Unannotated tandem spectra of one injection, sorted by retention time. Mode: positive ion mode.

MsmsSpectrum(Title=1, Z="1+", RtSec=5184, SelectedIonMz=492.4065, peakList={357.2671: 16, 406.9855: 28, 411.2754: 24, 432.4531: 48, 433.4079: 40, 434.3416: 50, 447.4161: 100, 457.3732: 21, 474.5037: 77, 475.4314: 77})

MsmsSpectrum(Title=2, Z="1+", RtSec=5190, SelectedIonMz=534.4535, peakList={448.0467: 18, 449.3132: 14, 453.2592: 15, 456.3632: 18, 471.0608: 14, 474.4826: 32, 475.4854: 18, 476.4098: 47, 516.4943: 100, 517.4933: 98})

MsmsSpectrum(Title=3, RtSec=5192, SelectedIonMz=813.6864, peakList={184.0200: 100, 627.7027: 3, 686.4663: 2, 728.7058: 4, 754.7141: 17, 755.6487: 3, 756.7838: 2, 772.6122: 3, 795.7145: 32, 796.7941: 4})

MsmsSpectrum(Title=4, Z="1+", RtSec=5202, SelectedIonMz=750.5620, peakList={184.0338: 75, 185.0145: 32, 359.3549: 18, 364.3270: 29, 387.2964: 27, 390.4399: 76, 392.3700: 14, 626.6680: 100, 732.5797: 59, 733.7054: 31})

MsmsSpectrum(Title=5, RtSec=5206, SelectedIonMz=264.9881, peakList={207.0036: 2, 221.9935: 9, 222.9774: 100, 223.9787: 70, 224.9795: 28, 247.9723: 3, 264.9877: 75})

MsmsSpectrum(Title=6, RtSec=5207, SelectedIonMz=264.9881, peakList={132.0488: 51, 133.1422: 70, 181.0805: 7, 204.2142: 9, 206.1664: 17, 219.1361: 15, 221.1767: 10, 222.2209: 7, 229.2918: 10, 247.2236: 100})

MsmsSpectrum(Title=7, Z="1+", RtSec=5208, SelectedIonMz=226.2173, peakList={100.1313: 32, 141.1336: 7, 166.0902: 100, 167.1938: 27, 179.1043: 11, 180.1490: 10, 181.1404: 21, 192.2415: 20, 208.1944: 87, 209.1579: 12})

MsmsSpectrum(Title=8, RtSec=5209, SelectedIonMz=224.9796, peakList={105.0336: 1, 108.9042: 1, 138.0008: 4, 162.0009: 2, 166.9577: 13, 179.0274: 3, 183.1132: 2, 196.9664: 2, 207.9773: 1, 224.9794: 100})

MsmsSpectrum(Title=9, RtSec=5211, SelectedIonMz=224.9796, peakList={123.1060: 7, 165.0889: 23, 167.0326: 10, 169.1321: 6, 179.0469: 70, 183.0633: 16, 184.0095: 20, 189.2001: 6, 207.1093: 100, 208.1648: 8})

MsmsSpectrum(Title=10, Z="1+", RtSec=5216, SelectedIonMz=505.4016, peakList={305.3620: 8, 373.2530: 7, 418.3990: 7, 430.4005: 9, 445.4206: 31, 447.2534: 33, 448.2654: 7, 487.5038: 100, 488.4417: 29, 493.4208: 7})

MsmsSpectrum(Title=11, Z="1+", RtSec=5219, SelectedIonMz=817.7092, peakList={183.9973: 100, 184.9752: 21, 186.1909: 7, 676.8038: 2, 758.5264: 11, 759.8512: 7, 775.1855: 3, 799.2292: 5, 799.8461: 28, 800.7646: 7})

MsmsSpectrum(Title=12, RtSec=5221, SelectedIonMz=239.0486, peakList={133.1136: 31, 177.1483: 17, 178.1849: 11, 179.0702: 100, 181.0791: 19, 193.2426: 13, 195.2187: 20, 196.1647: 11, 197.0900: 11, 221.1850: 75})

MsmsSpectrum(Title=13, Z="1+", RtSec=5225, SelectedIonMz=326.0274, peakList={182.9683: 9, 212.1528: 7, 265.0231: 6, 265.9398: 100, 267.0435: 56, 268.2189: 7, 290.2635: 7, 307.2946: 18, 308.2454: 45, 309.1748: 21})

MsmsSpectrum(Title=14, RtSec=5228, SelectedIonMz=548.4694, peakList={305.2664: 19, 306.1642: 19, 473.9111: 19, 475.4296: 96, 488.3496: 16, 489.3688: 15, 490.4033: 40, 530.5872: 71, 531.6039: 100, 539.9955: 56})

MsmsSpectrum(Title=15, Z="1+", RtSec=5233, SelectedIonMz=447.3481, peakList={85.0198: 20, 99.0331: 19, 141.0289: 77, 148.9296: 7, 287.7968: 3, 289.0848: 100, 307.1559: 35, 429.4574: 3, 431.2002: 4})

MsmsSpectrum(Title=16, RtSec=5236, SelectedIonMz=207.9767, peakList={128.9899: 1, 148.0780: 1, 148.1139: 2, 165.8905: 1, 166.0869: 3, 190.1237: 2, 190.1597: 1, 207.9769: 100})

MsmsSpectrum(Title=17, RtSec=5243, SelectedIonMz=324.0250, peakList={180.1049: 19, 239.2070: 19, 264.1007: 73, 265.0352: 61, 266.2970: 34, 282.0922: 23, 289.3262: 17, 305.3048: 18, 306.3555: 100, 307.3449: 39})

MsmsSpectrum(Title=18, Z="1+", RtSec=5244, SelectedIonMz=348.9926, peakList={113.9157: 32, 127.0753: 33, 179.0264: 34, 202.1121: 32, 261.7314: 36, 288.9832: 100, 294.1683: 37, 308.2230: 35, 319.7574: 33})

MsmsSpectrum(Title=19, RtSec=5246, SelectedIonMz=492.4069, peakList={270.2299: 22, 407.1967: 18, 411.2424: 19, 432.1448: 34, 433.5151: 24, 434.2887: 20, 447.3072: 94, 474.5565: 100, 475.4821: 85, 483.5114: 29})

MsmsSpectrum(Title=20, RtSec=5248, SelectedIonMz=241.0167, peakList={108.9819: 4, 167.0485: 8, 180.1198: 11, 180.9884: 100, 181.9443: 76, 183.1332: 23, 185.1677: 6, 199.0843: 12, 205.2314: 15, 223.2360: 63})

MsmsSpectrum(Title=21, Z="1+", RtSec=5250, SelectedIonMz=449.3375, peakList={141.1460: 49, 142.0815: 42, 143.1530: 23, 290.2192: 51, 291.2172: 54, 309.3235: 19, 389.3026: 25, 391.2602: 23, 392.3689: 21, 431.4012: 100})

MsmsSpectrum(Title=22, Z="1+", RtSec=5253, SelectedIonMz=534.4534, peakList={439.3189: 17, 449.2506: 27, 474.5069: 31, 475.3845: 17, 476.3278: 33, 477.3132: 25, 499.4356: 19, 516.5043: 100, 517.5468: 68, 525.8312: 18})

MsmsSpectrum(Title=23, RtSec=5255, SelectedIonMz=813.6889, peakList={184.0182: 100, 572.6792: 3, 628.6484: 4, 728.7691: 4, 753.9307: 10, 754.7190: 10, 755.8128: 6, 756.6902: 3, 777.7131: 3, 795.7704: 36})

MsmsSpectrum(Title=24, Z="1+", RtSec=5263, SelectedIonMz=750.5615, peakList={125.0006: 6, 155.1541: 5, 184.0738: 100, 185.0773: 25, 186.0789: 12, 207.9696: 4, 255.2586: 4, 300.1434: 4, 304.3578: 4, 513.9995: 4})

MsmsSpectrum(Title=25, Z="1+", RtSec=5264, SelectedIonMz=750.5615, peakList={184.1092: 95, 185.1347: 26, 364.4210: 55, 390.4207: 48, 626.7361: 100, 627.6928: 20, 665.4066: 19, 693.3121: 22, 732.7921: 52, 733.7623: 26})

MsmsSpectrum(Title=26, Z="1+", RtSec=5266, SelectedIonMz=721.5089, peakList={184.0633: 70, 606.4750: 19, 636.6136: 19, 647.5703: 23, 661.5281: 37, 663.5903: 28, 703.8477: 100, 704.8360: 46, 705.8180: 17, 712.1649: 25})

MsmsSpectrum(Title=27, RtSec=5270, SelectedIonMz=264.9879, peakList={221.9932: 7, 222.9773: 100, 223.9785: 68, 224.9793: 28, 247.9722: 3, 264.9874: 68})

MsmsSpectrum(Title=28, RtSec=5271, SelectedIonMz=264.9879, peakList={132.0153: 74, 133.0572: 100, 134.0901: 14, 149.1310: 12, 153.0979: 15, 205.1703: 14, 207.1220: 16, 221.1666: 12, 247.2107: 83, 248.2186: 21})

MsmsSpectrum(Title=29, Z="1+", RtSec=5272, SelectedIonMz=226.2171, peakList={72.0848: 19, 100.1178: 28, 166.1483: 100, 167.0428: 12, 181.0456: 21, 184.2169: 10, 185.0078: 11, 198.1066: 12, 208.1749: 79, 209.2365: 18})

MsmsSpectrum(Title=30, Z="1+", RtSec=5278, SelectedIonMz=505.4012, peakList={199.0427: 7, 445.4904: 23, 446.3441: 7, 447.4688: 19, 469.2834: 14, 470.3824: 9, 487.5949: 100, 488.4653: 15, 497.0107: 39, 497.6584: 10})

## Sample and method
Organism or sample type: Homo sapiens
MS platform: LTQ Orbitrap Velos
This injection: material: primary lung fibroblasts; treatment: icMERS-CoV infection; time: 48 h; method: lipidomics LC-MS/MS, positive mode, HSS T3, LTQ Orbitrap Velos
Project: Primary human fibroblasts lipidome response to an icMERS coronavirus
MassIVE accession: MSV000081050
